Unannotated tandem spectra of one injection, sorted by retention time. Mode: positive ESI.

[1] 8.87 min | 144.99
peakList:
  74.96: 3
  118.97: 2
  121.97: 100
  122.97: 6
  123.97: 3
  131.97: 12
  144.96: 3
  144.99: 29

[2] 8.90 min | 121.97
peakList:
  119.45: 5
  120.02: 7
  121.97: 100
  122.08: 23

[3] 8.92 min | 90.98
peakList:
  79.01: 100

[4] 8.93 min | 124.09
peakList:
  83.07: 5
  123.97: 2
  124.09: 100

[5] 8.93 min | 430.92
peakList:
  90.98: 28
  151.08: 13
  165.09: 8
  180.88: 7
  184.89: 9
  196.87: 10
  199.93: 7
  219.13: 6
  226.96: 100
  252.87: 12
  428.33: 5
  429.18: 14
  429.32: 13
  431.06: 11
  431.26: 6

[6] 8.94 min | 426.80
peakList:
  83.03: 8
  90.98: 100
  127.11: 8
  140.07: 22
  149.09: 8
  158.97: 12
  184.89: 40
  190.91: 25
  203.06: 9
  226.95: 13
  253.89: 7
  258.89: 14
  284.82: 32
  285.06: 10
  285.82: 10
  292.98: 11
  310.84: 26
  336.33: 8
  357.03: 9
  365.81: 8
  426.97: 9
  427.13: 7

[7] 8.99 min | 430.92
peakList:
  90.99: 19
  140.08: 6
  158.97: 22
  167.08: 9
  184.89: 20
  226.96: 100
  242.85: 8
  244.85: 6
  249.15: 6
  284.78: 5
  284.81: 6
  289.05: 6
  294.94: 9
  304.81: 6
  362.93: 6
  387.02: 6
  390.79: 12
  428.31: 5
  428.35: 9
  429.30: 15
  429.34: 10
  431.22: 5

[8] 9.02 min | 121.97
peakList:
  121.10: 12
  121.97: 100
  122.08: 7

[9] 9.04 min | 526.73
peakList:
  107.97: 8
  140.06: 8
  172.99: 8
  184.89: 11
  185.87: 9
  185.90: 8
  186.90: 9
  188.90: 10
  190.87: 8
  190.91: 100
  191.91: 8
  226.95: 28
  252.88: 8
  294.95: 8
  302.84: 9
  320.87: 13
  410.76: 8
  449.32: 13
  468.97: 8
  483.01: 11
  524.33: 11
  526.79: 10

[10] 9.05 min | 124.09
peakList:
  83.07: 2
  83.09: 1
  104.97: 1
  115.97: 1
  116.98: 1
  123.97: 4
  124.09: 100

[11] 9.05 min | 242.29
peakList:
  85.11: 4
  90.98: 8
  133.98: 3
  175.03: 3
  184.73: 3
  184.87: 5
  184.90: 8
  190.02: 4
  226.18: 4
  242.21: 7
  242.29: 100

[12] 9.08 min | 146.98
peakList:
  104.05: 4
  104.96: 3
  121.95: 3
  121.97: 5
  122.97: 12
  123.97: 100
  131.96: 4
  133.96: 9
  146.99: 40
  147.06: 3
  147.09: 4

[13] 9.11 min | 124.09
peakList:
  83.07: 1
  98.97: 1
  107.07: 3
  107.89: 2
  114.88: 2
  115.97: 2
  123.94: 1
  123.97: 1
  124.09: 100
  124.13: 1

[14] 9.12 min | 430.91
peakList:
  80.95: 5
  90.98: 19
  156.99: 5
  158.97: 23
  165.10: 10
  184.18: 8
  197.02: 5
  202.90: 6
  226.96: 100
  227.56: 5
  234.32: 5
  252.88: 5
  285.81: 4
  297.00: 5
  313.18: 5
  316.77: 5
  368.05: 5
  428.32: 8
  428.46: 7
  429.15: 5
  429.29: 5
  429.33: 7

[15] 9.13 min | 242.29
peakList:
  80.96: 4
  90.99: 12
  110.85: 7
  113.14: 6
  135.09: 12
  184.90: 8
  197.11: 6
  242.26: 15
  242.29: 100

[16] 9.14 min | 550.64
peakList:
  90.98: 4
  109.73: 4
  123.09: 3
  134.10: 3
  135.02: 4
  164.31: 3
  184.90: 5
  185.90: 3
  188.94: 3
  215.17: 3
  216.93: 9
  218.92: 3
  298.35: 3
  380.96: 3
  399.98: 3
  447.73: 3
  519.47: 3
  547.30: 4
  550.49: 5
  550.53: 4
  550.57: 7
  550.63: 100

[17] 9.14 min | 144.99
peakList:
  121.97: 100
  123.97: 11
  131.97: 16
  144.99: 27

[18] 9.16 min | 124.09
peakList:
  82.07: 1
  83.08: 1
  101.95: 1
  107.06: 1
  123.97: 2
  124.05: 1
  124.09: 100

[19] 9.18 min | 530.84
peakList:
  90.99: 12
  158.97: 16
  184.89: 13
  190.91: 23
  191.91: 9
  192.91: 6
  192.95: 5
  208.93: 7
  226.95: 100
  228.71: 7
  228.96: 5
  284.82: 9
  285.83: 5
  290.97: 5
  294.94: 5
  320.78: 5
  321.88: 4
  326.89: 5
  414.77: 5
  464.99: 4
  501.22: 4
  505.63: 4

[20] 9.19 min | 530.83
peakList:
  90.97: 6
  90.98: 20
  158.97: 14
  184.89: 9
  190.91: 35
  190.97: 5
  191.87: 6
  192.90: 5
  200.58: 5
  200.96: 6
  218.92: 7
  226.96: 100
  227.96: 8
  296.86: 5
  322.96: 5
  347.19: 5
  362.92: 5
  364.15: 6
  444.73: 6
  446.73: 6
  488.80: 5
  507.35: 5

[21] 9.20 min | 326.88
peakList:
  86.95: 8
  90.98: 100
  91.97: 5
  92.75: 3
  126.03: 3
  158.97: 52
  159.97: 3
  172.99: 5
  190.91: 13
  215.90: 5
  221.87: 3
  243.89: 4
  246.91: 4
  247.90: 7
  258.89: 7
  260.11: 7
  261.90: 6
  262.89: 5
  263.89: 5
  279.91: 9
  286.82: 5
  293.25: 6

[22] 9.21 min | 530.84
peakList:
  77.57: 8
  89.06: 9
  90.98: 24
  129.08: 8
  139.97: 7
  144.92: 10
  157.11: 7
  158.97: 40
  182.90: 8
  184.89: 14
  190.89: 9
  190.91: 8
  191.91: 23
  200.96: 9
  226.95: 100
  243.86: 7
  294.94: 9
  308.81: 10
  326.86: 8
  346.79: 9
  365.13: 8
  448.96: 10

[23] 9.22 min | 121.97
peakList:
  80.95: 12
  121.95: 10
  121.97: 100
  122.09: 27
  122.10: 49

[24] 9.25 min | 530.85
peakList:
  90.98: 27
  115.97: 5
  120.99: 7
  148.94: 6
  158.97: 33
  190.91: 14
  190.98: 7
  191.07: 5
  191.91: 5
  226.95: 100
  258.15: 5
  284.82: 5
  294.89: 5
  295.11: 6
  310.95: 5
  334.82: 5
  336.95: 10
  352.82: 5
  366.04: 7
  417.89: 8
  428.87: 5
  464.78: 6

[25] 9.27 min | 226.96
peakList:
  84.10: 3
  90.98: 100
  116.98: 4
  117.99: 5
  118.97: 3
  125.98: 6
  136.99: 4
  143.96: 6
  158.97: 18
  161.98: 3
  179.99: 12
  181.98: 3
  184.99: 3
  185.08: 3
  185.10: 3
  186.98: 4

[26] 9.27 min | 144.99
peakList:
  121.97: 100
  122.98: 4
  123.97: 5
  131.97: 16
  144.99: 31

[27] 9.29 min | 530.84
peakList:
  90.98: 11
  107.09: 6
  158.97: 26
  170.04: 5
  184.90: 6
  190.91: 25
  192.90: 7
  215.96: 7
  226.95: 100
  269.24: 5
  282.83: 10
  294.93: 9
  320.86: 5
  358.79: 5
  362.92: 6
  393.05: 5
  402.96: 7
  443.85: 6
  450.98: 6
  463.01: 4
  528.54: 4
  530.95: 5

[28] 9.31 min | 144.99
peakList:
  85.04: 2
  121.97: 100
  122.97: 6
  123.97: 3
  131.97: 13
  144.99: 34

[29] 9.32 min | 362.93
peakList:
  90.98: 100
  107.09: 6
  130.00: 7
  139.12: 4
  158.97: 50
  184.89: 5
  226.87: 8
  226.91: 11
  226.96: 89
  227.96: 7
  245.09: 4
  295.02: 6
  296.98: 6
  361.16: 7
  363.19: 15

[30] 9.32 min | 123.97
peakList:
  89.99: 1
  107.07: 1
  123.97: 4
  124.06: 2
  124.09: 100

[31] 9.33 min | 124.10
peakList:
  82.29: 1
  83.07: 2
  84.05: 1
  116.97: 1
  123.97: 5
  124.05: 1
  124.09: 100

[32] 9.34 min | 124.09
peakList:
  83.07: 1
  84.06: 1
  96.34: 1
  107.07: 1
  115.97: 1
  116.98: 1
  123.97: 5
  124.02: 1
  124.09: 100

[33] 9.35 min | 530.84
peakList:
  90.98: 23
  123.09: 6
  158.94: 5
  158.97: 32
  184.89: 8
  190.91: 10
  192.90: 9
  207.97: 4
  226.91: 5
  226.92: 6
  226.95: 100
  246.00: 4
  294.94: 6
  314.87: 5
  324.81: 4
  360.94: 5
  361.22: 6
  362.93: 9
  368.89: 6
  462.86: 5
  465.22: 6
  490.96: 7

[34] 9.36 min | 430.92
peakList:
  80.95: 6
  81.08: 7
  90.52: 7
  90.98: 48
  158.97: 53
  165.08: 7
  184.90: 7
  208.91: 16
  226.96: 100
  252.87: 14
  258.11: 6
  294.95: 7
  296.85: 8
  299.00: 6
  329.98: 9
  361.20: 6
  362.93: 7
  365.00: 9
  391.26: 6
  428.23: 7
  428.30: 15
  429.32: 12

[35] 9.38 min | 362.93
peakList:
  90.98: 100
  109.00: 7
  158.97: 62
  160.98: 7
  176.98: 5
  184.89: 11
  224.04: 5
  226.08: 5
  226.96: 98
  227.17: 9
  250.89: 9
  271.03: 8
  271.16: 6
  302.16: 6
  317.07: 5
  337.98: 6
  361.13: 7

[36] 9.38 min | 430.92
peakList:
  90.98: 35
  91.99: 5
  158.97: 26
  182.90: 4
  184.89: 27
  186.14: 5
  190.90: 6
  190.97: 4
  202.05: 4
  213.03: 4
  226.89: 4
  226.96: 100
  228.80: 5
  231.11: 5
  239.21: 6
  252.88: 5
  258.01: 6
  294.94: 5
  372.23: 6
  428.31: 9
  429.28: 7
  429.32: 12

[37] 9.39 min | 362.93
peakList:
  80.96: 5
  90.98: 78
  158.97: 67
  182.90: 7
  182.99: 4
  184.89: 5
  193.01: 5
  221.03: 10
  226.93: 18
  226.95: 100
  244.84: 5
  294.95: 6
  316.10: 11
  318.93: 4
  322.31: 7
  359.26: 5
  361.15: 13

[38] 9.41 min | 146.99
peakList:
  121.97: 9
  122.97: 5
  123.97: 100
  124.97: 3
  126.05: 2
  133.96: 16
  146.99: 49
  147.05: 2

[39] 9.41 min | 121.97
peakList:
  105.06: 8
  121.97: 100
  122.09: 17
  122.10: 18

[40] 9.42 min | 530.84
peakList:
  80.96: 6
  90.98: 33
  149.02: 5
  158.97: 42
  190.05: 5
  190.90: 5
  205.01: 6
  226.96: 100
  227.96: 21
  228.97: 10
  244.94: 7
  256.92: 6
  284.82: 7
  294.94: 6
  336.92: 5
  346.79: 5
  357.26: 7
  358.94: 5
  362.93: 9
  404.14: 7
  469.97: 5
  482.90: 5

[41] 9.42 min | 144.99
peakList:
  121.97: 100
  123.97: 3
  131.97: 11
  144.99: 21

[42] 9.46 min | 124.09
peakList:
  82.07: 1
  83.07: 3
  97.09: 2
  123.97: 4
  124.04: 1
  124.09: 100

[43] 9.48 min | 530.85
peakList:
  90.98: 25
  158.97: 9
  184.91: 3
  190.91: 3
  191.91: 3
  196.10: 3
  197.03: 2
  200.96: 3
  226.92: 6
  226.95: 100
  227.95: 3
  243.91: 2
  259.02: 2
  265.16: 4
  296.97: 2
  336.94: 2
  352.80: 2
  362.92: 2
  399.19: 2
  420.82: 3
  482.59: 2
  529.01: 2

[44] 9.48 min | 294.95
peakList:
  90.54: 4
  90.98: 100
  107.97: 5
  158.97: 67
  159.97: 5
  182.90: 6
  225.11: 4
  226.95: 87
  227.96: 6
  254.98: 7
  277.16: 4
  293.16: 6

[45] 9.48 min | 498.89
peakList:
  82.95: 7
  90.98: 22
  101.08: 11
  107.97: 7
  136.99: 7
  158.97: 24
  170.02: 10
  184.90: 11
  186.92: 9
  190.90: 12
  216.92: 8
  226.95: 100
  227.94: 8
  258.90: 8
  265.03: 7
  284.83: 9
  302.84: 12
  327.87: 10
  332.21: 10
  333.19: 9
  362.93: 9
  457.28: 13

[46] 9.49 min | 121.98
peakList:
  81.05: 7
  95.06: 6
  109.53: 6
  121.97: 100
  122.08: 10
  122.10: 16

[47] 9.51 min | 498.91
peakList:
  90.97: 8
  90.99: 64
  107.97: 11
  117.00: 9
  140.97: 12
  158.97: 49
  160.97: 8
  164.01: 8
  170.04: 8
  184.90: 14
  218.93: 8
  226.95: 100
  252.87: 11
  269.00: 11
  294.90: 10
  298.97: 8
  306.85: 12
  342.77: 10
  362.93: 24
  409.75: 9
  415.66: 8
  451.97: 9

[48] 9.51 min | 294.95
peakList:
  75.51: 4
  90.98: 53
  109.00: 7
  114.13: 4
  158.92: 3
  158.97: 100
  182.89: 5
  223.10: 4
  226.96: 75
  227.96: 4
  235.13: 4
  244.97: 5
  247.15: 5
  293.22: 6

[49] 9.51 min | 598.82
peakList:
  80.96: 10
  90.98: 27
  158.97: 17
  190.91: 7
  200.96: 16
  226.87: 9
  226.95: 100
  234.03: 11
  244.95: 9
  317.88: 7
  326.89: 7
  336.91: 8
  362.92: 29
  394.89: 7
  394.99: 7
  430.83: 9
  432.88: 10
  446.71: 10
  463.21: 9
  482.78: 8
  487.87: 8
  596.38: 10

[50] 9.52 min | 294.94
peakList:
  90.98: 100
  158.95: 5
  158.97: 72
  159.97: 5
  176.98: 4
  223.08: 4
  226.93: 6
  226.96: 37
  293.18: 5
  295.16: 4

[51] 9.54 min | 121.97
peakList:
  121.08: 5
  121.97: 100
  122.10: 16

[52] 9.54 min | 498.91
peakList:
  90.98: 24
  140.07: 5
  158.97: 16
  163.01: 4
  190.88: 7
  190.91: 4
  226.88: 5
  226.95: 100
  292.98: 5
  294.94: 11
  306.90: 4
  318.88: 4
  320.83: 5
  327.88: 5
  353.28: 4
  360.29: 5
  362.93: 7
  430.91: 7
  457.27: 5
  483.36: 5
  496.34: 7
  497.17: 7

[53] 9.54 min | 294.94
peakList:
  90.98: 100
  91.09: 5
  139.13: 5
  158.97: 67
  177.98: 5
  226.95: 54
  227.96: 7
  228.96: 5
  279.14: 4
  293.18: 8
  293.21: 6
  295.16: 4

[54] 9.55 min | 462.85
peakList:
  80.95: 3
  81.04: 3
  90.98: 58
  154.13: 3
  156.95: 3
  158.97: 52
  159.98: 3
  166.11: 3
  168.51: 3
  191.04: 4
  196.55: 4
  226.95: 100
  227.96: 8
  256.96: 9
  259.90: 4
  298.87: 4
  326.88: 5
  340.99: 3
  352.80: 4
  392.95: 3
  443.08: 3
  463.22: 4

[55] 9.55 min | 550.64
peakList:
  158.97: 6
  159.06: 3
  216.93: 13
  223.09: 3
  226.96: 6
  228.96: 4
  242.86: 3
  245.01: 3
  268.83: 4
  285.30: 3
  285.81: 3
  298.35: 15
  315.02: 3
  370.88: 3
  412.94: 3
  481.91: 3
  485.26: 3
  522.54: 5
  548.61: 3
  550.40: 3
  550.54: 3
  550.63: 100

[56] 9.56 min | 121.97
peakList:
  94.08: 10
  114.43: 8
  121.97: 100
  122.10: 38

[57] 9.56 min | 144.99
peakList:
  121.97: 100
  122.98: 3
  123.97: 3
  131.97: 10
  144.99: 24

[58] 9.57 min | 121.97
peakList:
  121.97: 100

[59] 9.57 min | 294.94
peakList:
  90.95: 8
  90.98: 100
  158.97: 86
  159.97: 5
  195.08: 7
  200.00: 6
  213.12: 4
  226.90: 4
  226.93: 4
  226.96: 92
  235.10: 5
  247.98: 5
  252.09: 6
  252.97: 4
  293.04: 4
  295.05: 5
  295.12: 4
  295.16: 11

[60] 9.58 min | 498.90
peakList:
  90.98: 14
  101.07: 5
  158.97: 21
  165.17: 5
  184.90: 10
  205.91: 5
  226.95: 100
  227.20: 5
  261.02: 5
  265.96: 5
  276.96: 4
  284.82: 5
  294.94: 10
  321.86: 5
  330.02: 5
  345.18: 5
  362.93: 12
  363.90: 4
  388.84: 5
  496.33: 6
  496.83: 5
  497.23: 9

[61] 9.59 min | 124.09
peakList:
  122.97: 1
  123.07: 1
  123.10: 15
  123.97: 8
  124.04: 2
  124.09: 100
  124.15: 2
  124.44: 1

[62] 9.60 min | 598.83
peakList:
  90.98: 25
  130.00: 7
  132.99: 9
  158.97: 44
  167.04: 6
  184.89: 9
  188.98: 9
  200.95: 5
  226.42: 6
  226.96: 100
  233.02: 6
  260.89: 5
  292.17: 7
  294.94: 14
  346.82: 6
  362.94: 22
  365.02: 7
  365.95: 6
  426.81: 8
  430.93: 15
  436.93: 7
  464.99: 7

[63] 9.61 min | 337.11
peakList:
  80.94: 4
  83.08: 5
  90.99: 12
  156.96: 6
  174.90: 7
  203.07: 7
  247.17: 3
  266.99: 4
  269.08: 8
  286.84: 4
  291.19: 4
  335.22: 5
  337.10: 100
  337.23: 3

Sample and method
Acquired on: impact
Study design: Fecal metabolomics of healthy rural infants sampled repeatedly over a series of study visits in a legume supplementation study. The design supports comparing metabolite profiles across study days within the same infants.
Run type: blank
Method: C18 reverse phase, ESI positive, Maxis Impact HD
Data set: Malawi Legume Study
